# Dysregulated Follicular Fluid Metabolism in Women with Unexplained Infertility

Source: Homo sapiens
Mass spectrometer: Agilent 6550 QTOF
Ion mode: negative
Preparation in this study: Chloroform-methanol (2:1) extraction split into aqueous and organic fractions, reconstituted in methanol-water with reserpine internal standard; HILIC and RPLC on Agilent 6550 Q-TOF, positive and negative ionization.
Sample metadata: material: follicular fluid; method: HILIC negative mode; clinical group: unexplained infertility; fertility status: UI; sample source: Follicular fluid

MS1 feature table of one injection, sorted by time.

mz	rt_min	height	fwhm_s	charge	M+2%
318.9809	5.13	4.6e2	17	-	-
491.2590	5.13	4.0e2	34	-	-
165.0139	5.14	4.2e2	10	-	-
314.9884	5.14	3.8e2	7	-	-
322.9943	5.14	3.3e2	12	-	-
248.9764	5.16	6.4e2	14	-	-
134.8917	5.16	2.9e2	5	-	-
232.9861	5.18	3.1e2	8	-	-
146.9869	5.18	2.8e2	8	-	-
181.8369	5.19	7.5e2	35	-	-
163.0023	5.19	5.0e2	19	-	-
121.0292	5.19	5.0e2	30	-	-
319.0519	5.19	4.8e2	11	-	-
265.8494	5.21	5.6e2	35	-	-
285.0712	5.21	4.7e2	38	-	-
228.9912	5.21	4.7e2	9	-	-
280.9857	5.21	4.3e2	15	-	-
378.9979	5.25	3.0e2	7	-	-
130.9660	5.26	9.2e2	50	-	-
424.0649	5.26	7.9e2	34	-	-
255.2333	5.26	7.0e2	56	-	-
216.9907	5.26	5.9e2	19	-	-
160.9774	5.26	5.0e2	16	-	-
253.8279	5.26	4.4e2	24	-	-
246.9993	5.26	3.5e2	10	-	-
137.0245	5.26	3.2e2	5	-	-
206.9704	5.28	3.5e2	9	-	-
217.8496	5.30	7.2e2	38	-	-
182.9882	5.31	2.6e2	10	-	-
173.8309	5.33	5.8e2	19	-	-
192.9880	5.33	5.0e2	8	-	-
130.0509	5.35	4.4e2	18	-	-
144.8693	5.35	4.0e2	25	-	-
264.9927	5.36	5.3e2	11	-	-
265.8449	5.36	4.2e2	8	-	-
338.9895	5.36	4.0e2	15	-	-
236.9805	5.36	3.6e2	21	-	-
198.9547	5.36	3.3e2	14	-	-
180.9754	5.38	5.0e2	19	-	-
261.8130	5.38	4.9e2	20	-	-
247.0420	5.38	4.1e2	11	-	-
124.8912	5.40	5.8e2	39	-	-
481.0218	5.40	3.7e2	19	-	-
318.9886	5.40	3.6e2	12	-	-
176.8257	5.45	7.2e2	38	-	-
218.9866	5.45	3.6e2	9	-	-
248.9742	5.46	8.1e2	31	-	-
245.0928	5.46	7.9e2	55	-	-
266.9855	5.46	4.5e2	13	-	-
176.0418	5.46	4.3e2	15	-	-
134.8933	5.46	3.9e2	13	-	-
220.9848	5.46	3.0e2	9	-	-
318.9829	5.48	5.2e2	14	-	-
146.9615	5.48	3.8e2	11	-	-
363.0422	5.48	3.6e2	14	-	-
186.8739	5.50	5.3e2	12	-	-
282.9845	5.50	3.6e2	8	-	-
208.0443	5.50	3.6e2	20	-	-
204.9906	5.51	4.3e2	25	-	-
156.8938	5.51	3.5e2	6	-	-
269.9144	5.53	6.6e2	14	-	-
165.8374	5.55	4.5e2	8	-	-
209.8339	5.55	3.6e2	38	-	-
292.9840	5.55	2.5e2	15	-	-
217.8470	5.56	6.0e2	8	-	-
280.9840	5.56	4.9e2	6	-	-
122.0240	5.56	3.7e2	7	-	-
165.0405	5.58	5.8e2	12	-	-
257.0691	5.58	2.8e2	6	-	-
247.0418	5.60	4.8e2	10	-	-
169.8333	5.63	4.7e2	33	-	-
145.9302	5.63	4.4e2	28	-	-
138.8596	5.63	2.9e2	10	-	-
319.0578	5.65	8.2e2	45	-	-
170.9889	5.65	4.7e2	14	-	-
208.9875	5.65	4.0e2	9	-	-
256.8222	5.67	7.7e2	26	-	-
253.8260	5.67	4.3e2	20	-	-
230.9890	5.68	4.5e2	4	-	-
340.9989	5.68	3.3e2	5	-	-
105.0190	5.70	6.5e2	21	-	-
274.9768	5.70	2.6e2	11	-	-
358.9955	5.72	4.0e2	16	-	-
216.9913	5.72	3.1e2	12	-	-
300.9912	5.73	4.3e2	15	-	-
146.9403	5.73	2.9e2	9	-	-
115.0387	5.75	5.3e2	60	-	-
220.1471	5.78	4.0e2	9	-	-
141.8679	5.80	4.2e2	73	-	-
320.9920	5.80	4.1e2	14	-	-
182.9882	5.80	3.8e2	7	-	-
329.0018	5.80	3.2e2	8	-	-
282.9822	5.83	3.9e2	11	-	-
171.0204	5.85	5.0e2	12	-	-
144.8699	5.88	4.2e2	21	-	-
171.8327	5.90	8.5e2	51	-	-
114.9893	5.90	3.9e2	6	-	-
158.9784	5.92	9.3e2	89	-	-
280.9866	5.93	4.6e2	13	-	-
167.8352	5.93	3.3e2	6	-	-
119.0298	5.95	4.3e2	15	-	-
193.0538	5.95	3.9e2	16	-	-
370.9955	5.95	3.8e2	13	-	-
138.8599	5.95	3.3e2	7	-	-
154.9925	5.95	3.2e2	22	-	-
261.8130	5.99	7.9e2	82	-	-
338.9920	5.99	3.4e2	12	-	-
357.0031	5.99	3.3e2	10	-	-
236.9789	5.99	2.7e2	13	-	-
258.8197	6.02	8.2e2	69	-	-
220.9845	6.02	5.2e2	19	-	-
130.0514	6.04	7.2e2	20	-	-
204.9900	6.04	5.0e2	38	-	-
220.1432	6.04	4.1e2	12	-	-
154.8966	6.04	3.8e2	7	-	-
316.9821	6.04	3.2e2	11	-	-
226.9937	6.04	2.6e2	10	-	-
173.0819	6.06	6.5e2	12	-	-
247.0414	6.07	4.6e2	13	-	-
373.9028	6.07	4.5e2	45	-	-
236.1053	6.09	8.1e2	32	-	-
248.9710	6.09	7.5e2	10	-	-
188.9978	6.09	4.3e2	6	-	-
177.0919	6.09	4.2e2	23	-	-
242.9868	6.11	6.6e2	35	-	-
185.8755	6.11	4.6e2	21	-	-
113.0234	6.11	4.5e2	13	-	-
302.9959	6.11	3.6e2	11	-	-
196.9837	6.11	3.2e2	19	-	-
255.2330	6.12	7.8e2	69	-	-
202.8022	6.12	6.7e2	12	-	-
203.0557	6.12	4.3e2	12	-	-
236.9965	6.12	3.8e2	13	-	-
130.0484	6.14	4.0e2	12	-	-
161.9478	6.14	3.8e2	23	-	-
259.0022	6.14	3.7e2	12	-	-
252.9885	6.14	3.6e2	11	-	-
168.9894	6.18	4.2e2	14	-	-
130.9918	6.18	2.9e2	12	-	-
210.9777	6.18	2.7e2	14	-	-
280.9837	6.24	5.4e2	31	-	-
310.1742	6.24	5.1e2	51	-	-
169.8336	6.24	4.6e2	20	-	-
122.0247	6.24	3.7e2	18	-	-
131.0709	6.26	9.3e2	31	-	-
251.0925	6.26	8.1e2	40	-	-
216.9908	6.26	5.8e2	35	-	-
265.8486	6.28	8.1e2	50	-	-
116.0356	6.28	6.6e2	28	-	-
111.0081	6.28	3.6e2	31	-	-
130.9659	6.29	8.2e2	45	-	-
646.2425	6.31	9.0e2	49	-	-
319.0593	6.31	6.3e2	28	-	-
247.0007	6.31	5.5e2	13	-	-
260.8175	6.31	5.0e2	39	-	-
292.9854	6.31	4.9e2	18	-	-
208.9851	6.31	4.3e2	34	-	-
447.0556	6.31	4.1e2	49	-	-
156.8950	6.31	2.9e2	12	-	-
264.8533	6.31	2.8e2	16	-	-
131.0684	6.33	7.9e2	12	-	-
264.9911	6.33	6.7e2	84	-	-
154.8992	6.33	5.8e2	15	-	-
177.8445	6.34	6.3e2	114	-	-
166.9237	6.34	3.7e2	50	-	-
281.0043	6.34	3.0e2	11	-	-
161.8402	6.38	1.1e3	13	-	-
178.9752	6.38	1.0e3	14	-	-
220.9845	6.38	5.0e2	48	-	-
116.9279	6.38	4.2e2	54	-	-
133.0127	6.38	3.8e2	13	-	-
209.8336	6.38	3.5e2	35	-	-
207.0998	6.38	3.3e2	13	-	-
338.9901	6.44	5.0e2	14	-	-
260.9780	6.44	4.4e2	17	-	-
335.9293	6.44	3.8e2	18	-	-
167.8358	6.44	3.8e2	24	-	-
144.8706	6.44	3.6e2	19	-	-
266.9871	6.46	5.9e2	61	-	-
165.8375	6.46	5.2e2	64	-	-
322.9931	6.46	3.9e2	29	-	-
258.8159	6.50	7.2e2	14	-	-
242.1746	6.50	6.2e2	40	-	-
218.9882	6.50	6.1e2	35	-	-
341.0014	6.50	5.6e2	15	-	-
296.9987	6.50	4.4e2	15	-	-
210.9775	6.50	3.6e2	19	-	-
175.8284	6.50	3.3e2	10	-	-
317.9516	6.50	3.1e2	11	-	-
192.9894	6.51	7.7e2	51	-	-
371.9053	6.51	5.4e2	59	-	-
171.0207	6.51	4.8e2	30	-	-
127.0032	6.51	4.6e2	37	-	-
128.9941	6.51	3.7e2	21	-	-
241.0112	6.51	3.0e2	22	-	-
167.0220	6.53	6.1e2	22	-	-
204.0663	6.53	5.2e2	30	-	-
324.9911	6.53	4.2e2	41	-	-
186.8730	6.56	7.9e2	113	-	-
253.8226	6.56	5.4e2	25	-	-
373.0118	6.56	4.2e2	22	-	-
330.9198	6.56	2.7e2	15	-	-
207.8363	6.62	1.0e3	24	-	-
254.9877	6.62	5.8e2	91	-	-
137.0244	6.62	5.3e2	19	-	-
368.0580	6.62	4.7e2	17	-	-
282.9815	6.62	4.6e2	20	-	-
267.8448	6.62	4.5e2	14	-	-
330.9822	6.62	4.1e2	26	-	-
314.9860	6.62	3.9e2	12	-	-
320.9996	6.62	3.1e2	8	-	-
392.9911	6.62	3.0e2	12	-	-
128.9978	6.63	3.2e2	17	-	-
258.8184	6.65	9.9e2	35	-	-
260.8164	6.65	4.5e2	57	-	-
346.9960	6.65	4.5e2	16	-	-
326.9891	6.65	3.3e2	18	-	-
217.8490	6.69	1.0e3	82	-	-
358.9925	6.69	6.2e2	13	-	-
204.0673	6.69	5.4e2	9	-	-
174.0403	6.69	5.1e2	38	-	-
111.0071	6.69	3.5e2	12	-	-
292.9851	6.70	3.6e2	17	-	-
125.0241	6.70	3.5e2	11	-	-
216.9907	6.72	6.4e2	9	-	-
166.9941	6.72	4.4e2	27	-	-
190.9948	6.72	3.5e2	28	-	-
222.8412	6.77	9.8e2	55	-	-
192.9906	6.77	8.0e2	10	-	-
170.9880	6.77	5.8e2	53	-	-
169.8337	6.77	4.1e2	28	-	-
202.8019	6.77	3.6e2	12	-	-
127.0028	6.82	5.7e2	90	-	-
137.0240	6.82	5.7e2	20	-	-
300.9928	6.82	5.5e2	17	-	-
332.9972	6.82	4.0e2	12	-	-
263.8519	6.84	9.7e2	81	-	-
228.9893	6.84	5.7e2	35	-	-
262.9936	6.84	4.9e2	14	-	-
141.8683	6.84	3.4e2	17	-	-
146.8672	6.84	2.9e2	16	-	-
268.9852	6.85	3.7e2	21	-	-
299.8310	6.85	3.4e2	9	-	-
224.9983	6.89	4.4e2	22	-	-
257.0038	6.89	3.7e2	21	-	-
177.8419	6.91	5.2e2	19	-	-
329.0039	6.91	4.0e2	12	-	-
291.0075	6.91	3.2e2	12	-	-
207.1035	6.92	5.5e2	28	-	-
304.9888	6.92	4.8e2	18	-	-
314.9879	6.92	4.4e2	12	-	-
128.0100	6.92	3.6e2	10	-	-
216.9918	6.94	5.4e2	7	-	-
230.9870	6.94	5.2e2	33	-	-
280.9843	6.94	5.0e2	6	-	-
334.9864	6.94	3.2e2	12	-	-
240.9919	6.98	3.8e2	14	-	-
202.8028	6.98	3.6e2	24	-	-
128.9965	7.00	3.9e2	11	-	-
123.0080	7.00	3.8e2	13	-	-
187.0974	7.02	9.6e2	22	-	-
222.8423	7.02	9.2e2	46	-	-
117.0183	7.02	7.9e2	19	-	-
197.0833	7.02	5.6e2	20	-	-
300.9922	7.02	5.1e2	15	-	-
310.1751	7.02	3.2e2	7	-	-
166.9943	7.03	5.0e2	12	-	-
346.9916	7.03	4.7e2	6	-	-
370.9966	7.03	4.3e2	17	-	-
154.8971	7.03	4.1e2	7	-	-
176.0402	7.03	3.8e2	10	-	-
207.0409	7.05	1.0e3	46	-	-
130.9668	7.05	9.2e2	85	-	-
330.9217	7.05	5.9e2	16	-	-
113.0240	7.05	4.3e2	35	-	-
291.0079	7.05	4.3e2	9	-	-
356.9898	7.05	4.2e2	11	-	-
301.8241	7.05	3.6e2	25	-	-
180.9865	7.09	5.4e2	11	-	-
154.9918	7.09	4.9e2	34	-	-
350.9878	7.09	3.6e2	12	-	-
247.0396	7.10	6.8e2	25	-	-
280.9869	7.10	6.4e2	24	-	-
204.9892	7.10	5.8e2	27	-	-
170.9875	7.10	5.3e2	17	-	-
165.8393	7.10	4.9e2	10	-	-
114.9885	7.10	4.6e2	34	-	-
247.0010	7.10	4.3e2	11	-	-
302.9868	7.10	4.1e2	12	-	-
138.8597	7.10	3.9e2	31	-	-
262.9947	7.10	3.6e2	12	-	-
245.0934	7.12	7.8e2	112	-	-
146.9880	7.12	6.2e2	49	-	-
341.0035	7.12	5.5e2	51	-	-
251.0927	7.12	4.4e2	21	-	-
175.8285	7.14	4.9e2	33	-	-
276.9919	7.14	4.3e2	31	-	-
373.9028	7.14	4.1e2	11	-	-
180.9895	7.18	6.5e2	37	-	-
173.9959	7.18	4.5e2	20	-	-
124.8901	7.18	3.6e2	13	-	-
324.9903	7.18	3.5e2	18	-	-
256.8219	7.20	1.0e3	87	-	-
263.8524	7.20	9.1e2	46	-	-
304.9829	7.20	3.8e2	15	-	-
204.0666	7.20	3.3e2	12	-	-
153.8686	7.21	7.5e2	67	-	-
265.8484	7.21	7.1e2	27	-	-
218.9880	7.21	4.5e2	21	-	-
284.9947	7.21	4.2e2	6	-	-
196.9856	7.21	3.7e2	18	-	-
278.9861	7.21	3.6e2	10	-	-
262.8577	7.21	3.4e2	12	-	-
166.9921	7.23	3.7e2	11	-	-
141.8683	7.23	3.2e2	14	-	-
169.8347	7.25	4.3e2	16	-	-
338.9957	7.25	4.0e2	12	-	-
169.0156	7.25	3.8e2	18	-	-
162.0192	7.28	8.7e2	148	-	-
284.0675	7.28	7.8e2	27	-	-
340.9938	7.28	4.3e2	11	-	-
374.9886	7.28	4.2e2	23	-	-
224.9977	7.28	3.8e2	14	-	-
194.9903	7.28	3.3e2	14	-	-
146.0241	7.28	3.2e2	26	-	-
171.0195	7.30	6.6e2	54	-	-
242.9887	7.30	6.1e2	11	-	-
228.9882	7.30	5.3e2	11	-	-
137.0243	7.30	4.9e2	8	-	-
379.0000	7.30	4.0e2	17	-	-
261.8142	7.32	7.7e2	61	-	-
176.9996	7.32	5.3e2	22	-	-
291.0114	7.32	4.4e2	11	-	-
207.1036	7.33	5.7e2	20	-	-
169.0092	7.33	4.2e2	18	-	-
103.9203	7.33	4.1e2	15	-	-
314.9875	7.33	3.5e2	9	-	-
306.9889	7.33	3.5e2	13	-	-
192.9890	7.38	7.4e2	40	-	-
358.9952	7.38	3.8e2	22	-	-
258.8188	7.39	8.9e2	30	-	-
330.9203	7.39	6.8e2	111	-	-
138.8596	7.39	3.4e2	27	-	-
207.8366	7.41	6.9e2	28	-	-
312.9910	7.41	4.6e2	11	-	-
371.9072	7.41	3.9e2	18	-	-
222.1226	7.41	3.2e2	11	-	-
262.9897	7.41	3.1e2	17	-	-
166.9214	7.41	3.0e2	11	-	-
447.0569	7.44	9.4e2	65	-	-
242.9869	7.44	8.7e2	76	-	-
168.9904	7.44	4.2e2	28	-	-
128.0108	7.44	2.7e2	11	-	-
132.9927	7.48	7.2e2	19	-	-
175.8276	7.48	5.6e2	26	-	-
130.0584	7.48	5.5e2	28	-	-
115.9206	7.48	4.3e2	12	-	-
270.9827	7.48	3.4e2	23	-	-
253.1444	7.48	2.8e2	14	-	-
220.9853	7.49	5.7e2	16	-	-
204.9866	7.49	5.5e2	12	-	-
218.9912	7.49	4.4e2	13	-	-
355.0076	7.49	3.5e2	8	-	-
209.1529	7.51	5.0e2	27	-	-
240.9914	7.51	4.4e2	18	-	-
254.9866	7.53	6.0e2	52	-	-
177.8450	7.53	5.6e2	46	-	-
169.8341	7.53	5.0e2	16	-	-
308.9982	7.53	4.3e2	31	-	-
373.0096	7.53	3.4e2	8	-	-
182.9859	7.53	3.4e2	14	-	-
253.8264	7.59	9.9e2	70	-	-
423.0537	7.59	7.8e2	13	-	-
111.0088	7.59	4.5e2	26	-	-
265.8497	7.61	7.2e2	21	-	-
216.9911	7.61	5.9e2	60	-	-
165.8375	7.61	4.9e2	32	-	-
379.0013	7.61	3.7e2	13	-	-
257.9246	7.61	3.6e2	13	-	-
338.9928	7.62	6.1e2	13	-	-
230.9879	7.62	4.9e2	18	-	-
233.1552	7.62	3.6e2	18	-	-
300.9914	7.62	3.6e2	11	-	-
256.8207	7.66	8.0e2	52	-	-
350.9892	7.66	3.7e2	36	-	-
173.9943	7.70	5.9e2	39	-	-
216.9877	7.70	3.7e2	20	-	-
154.9946	7.70	3.3e2	18	-	-
163.0021	7.71	8.8e2	40	-	-
207.1020	7.71	5.0e2	55	-	-
103.9203	7.71	4.9e2	7	-	-
655.2786	7.71	4.1e2	12	-	-
247.0431	7.76	5.7e2	11	-	-
296.9969	7.76	4.5e2	11	-	-
241.0132	7.76	3.2e2	13	-	-
291.0134	7.77	6.5e2	22	-	-
186.8725	7.77	6.5e2	16	-	-
318.9796	7.77	5.0e2	6	-	-
341.0011	7.77	4.3e2	18	-	-
194.9898	7.77	4.1e2	17	-	-
